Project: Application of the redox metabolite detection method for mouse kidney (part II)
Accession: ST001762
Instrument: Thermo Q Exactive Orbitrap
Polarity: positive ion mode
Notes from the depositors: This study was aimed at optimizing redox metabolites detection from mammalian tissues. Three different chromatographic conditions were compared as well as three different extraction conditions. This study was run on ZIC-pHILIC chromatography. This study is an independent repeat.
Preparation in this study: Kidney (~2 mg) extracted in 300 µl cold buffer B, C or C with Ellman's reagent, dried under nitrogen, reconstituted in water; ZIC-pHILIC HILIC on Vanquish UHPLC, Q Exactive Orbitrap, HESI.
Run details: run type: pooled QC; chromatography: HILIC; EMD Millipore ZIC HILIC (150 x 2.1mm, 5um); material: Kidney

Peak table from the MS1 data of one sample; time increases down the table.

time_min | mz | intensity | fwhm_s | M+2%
18.64 | 197.017 | 1.1e5 | 175 | -
18.64 | 312.891 | 4.0e4 | 174 | -
18.64 | 204.159 | 3.7e4 | 90 | -
18.66 | 274.944 | 2.8e5 | 211 | -
18.66 | 155.990 | 1.2e5 | 150 | -
18.81 | 125.060 | 3.5e4 | 271 | -
18.84 | 273.960 | 3.5e5 | 172 | -
18.84 | 434.833 | 3.5e4 | 30 | -
18.86 | 374.903 | 3.6e5 | 187 | -
18.86 | 165.087 | 8.5e4 | 39 | -
18.86 | 438.841 | 8.1e4 | 141 | -
18.86 | 685.203 | 4.4e4 | 58 | -
18.89 | 297.960 | 9.9e4 | 202 | -
18.89 | 220.182 | 3.7e4 | 63 | -
18.91 | 334.873 | 5.5e4 | 73 | -
18.91 | 227.200 | 3.5e4 | 64 | -
18.94 | 340.916 | 1.2e5 | 94 | -
18.94 | 358.889 | 3.7e4 | 28 | -
18.96 | 174.947 | 3.7e4 | 90 | -
18.99 | 219.983 | 5.3e4 | 142 | -
18.99 | 156.150 | 4.0e4 | 264 | -
18.99 | 460.822 | 3.5e4 | 28 | -
19.01 | 123.080 | 4.1e4 | 256 | -
19.04 | 400.883 | 6.2e4 | 160 | -
19.04 | 375.903 | 6.0e4 | 123 | -
19.04 | 178.956 | 5.8e4 | 100 | -
19.04 | 204.123 | 4.0e4 | 28 | -
19.04 | 152.016 | 3.7e4 | 33 | -
19.04 | 231.159 | 3.4e4 | 27 | -
19.09 | 462.857 | 4.4e4 | 40 | -
19.11 | 296.926 | 3.6e5 | 124 | -
19.11 | 162.929 | 3.3e5 | 425 | -
19.11 | 196.967 | 1.5e5 | 154 | -
19.11 | 422.865 | 1.1e5 | 100 | -
19.11 | 120.972 | 9.3e4 | 421 | -
19.11 | 298.922 | 4.5e4 | 73 | -
19.11 | 220.178 | 4.5e4 | 338 | -
19.11 | 260.912 | 4.0e4 | 67 | -
19.11 | 524.858 | 3.3e4 | 16 | -
19.14 | 136.950 | 1.3e5 | 428 | -
19.14 | 440.875 | 5.0e4 | 78 | -
19.14 | 297.925 | 4.7e4 | 60 | -
19.14 | 416.821 | 4.4e4 | 55 | -
19.14 | 278.928 | 3.5e4 | 48 | -
19.14 | 440.838 | 3.4e4 | 49 | -
19.16 | 195.983 | 7.5e4 | 102 | -
19.19 | 106.086 | 3.4e4 | 54 | -
19.21 | 186.944 | 2.0e5 | 66 | -
19.21 | 406.888 | 7.0e4 | 40 | -
19.21 | 760.221 | 3.4e4 | 25 | -
19.24 | 218.949 | 2.7e5 | 43 | -
19.24 | 362.898 | 2.0e5 | 46 | -
19.24 | 400.857 | 8.2e4 | 36 | -
19.24 | 322.905 | 4.3e4 | 27 | -
19.24 | 262.938 | 4.1e4 | 43 | -
19.24 | 399.251 | 4.0e4 | 9 | -
19.24 | 466.828 | 3.8e4 | 31 | -
19.24 | 240.931 | 3.7e4 | 25 | -
19.26 | 268.893 | 3.1e5 | 48 | -
19.26 | 528.830 | 5.3e4 | 39 | -
19.26 | 266.915 | 3.6e4 | 90 | -
19.29 | 226.936 | 1.6e5 | 43 | -
19.29 | 284.920 | 1.0e5 | 31 | -
19.29 | 366.869 | 8.1e4 | 25 | -
19.29 | 450.852 | 6.6e4 | 21 | -
19.29 | 202.933 | 5.1e4 | 40 | -
19.29 | 300.897 | 4.6e4 | 42 | -
19.29 | 516.823 | 4.0e4 | 19 | -
19.29 | 188.942 | 3.5e4 | 18 | -
19.31 | 290.853 | 9.4e4 | 28 | -
19.31 | 224.881 | 9.0e4 | 40 | -
19.31 | 384.880 | 6.2e4 | 21 | -
19.31 | 322.879 | 5.8e4 | 22 | -
19.31 | 330.846 | 5.1e4 | 54 | -
19.31 | 328.910 | 4.8e4 | 27 | -
19.31 | 572.792 | 3.9e4 | 15 | -
19.31 | 253.923 | 3.4e4 | 19 | -
19.34 | 308.886 | 2.5e5 | 55 | -
19.34 | 226.904 | 6.4e4 | 36 | -
19.34 | 242.914 | 5.9e4 | 33 | -
19.36 | 306.902 | 1.1e5 | 25 | -
19.36 | 398.872 | 1.0e5 | 52 | -
19.36 | 186.912 | 5.9e4 | 27 | -
19.36 | 388.851 | 5.8e4 | 24 | -
19.36 | 494.815 | 5.6e4 | 22 | -
19.36 | 538.806 | 5.4e4 | 49 | -
19.36 | 728.752 | 3.5e4 | 6 | -
19.39 | 292.908 | 1.4e5 | 55 | -
19.39 | 440.829 | 4.1e4 | 42 | -
19.41 | 266.897 | 4.4e4 | 30 | -
19.41 | 346.895 | 4.2e4 | 21 | -
19.41 | 319.895 | 3.8e4 | 10 | -
19.44 | 128.948 | 5.9e4 | 19 | -
19.44 | 472.834 | 4.3e4 | 25 | -
19.46 | 140.971 | 3.0e5 | 64 | -
19.46 | 374.857 | 2.3e5 | 52 | -
19.46 | 414.850 | 1.6e5 | 52 | -
19.46 | 546.794 | 1.6e5 | 48 | -
19.46 | 480.822 | 1.2e5 | 51 | -
19.46 | 358.880 | 1.1e5 | 54 | -
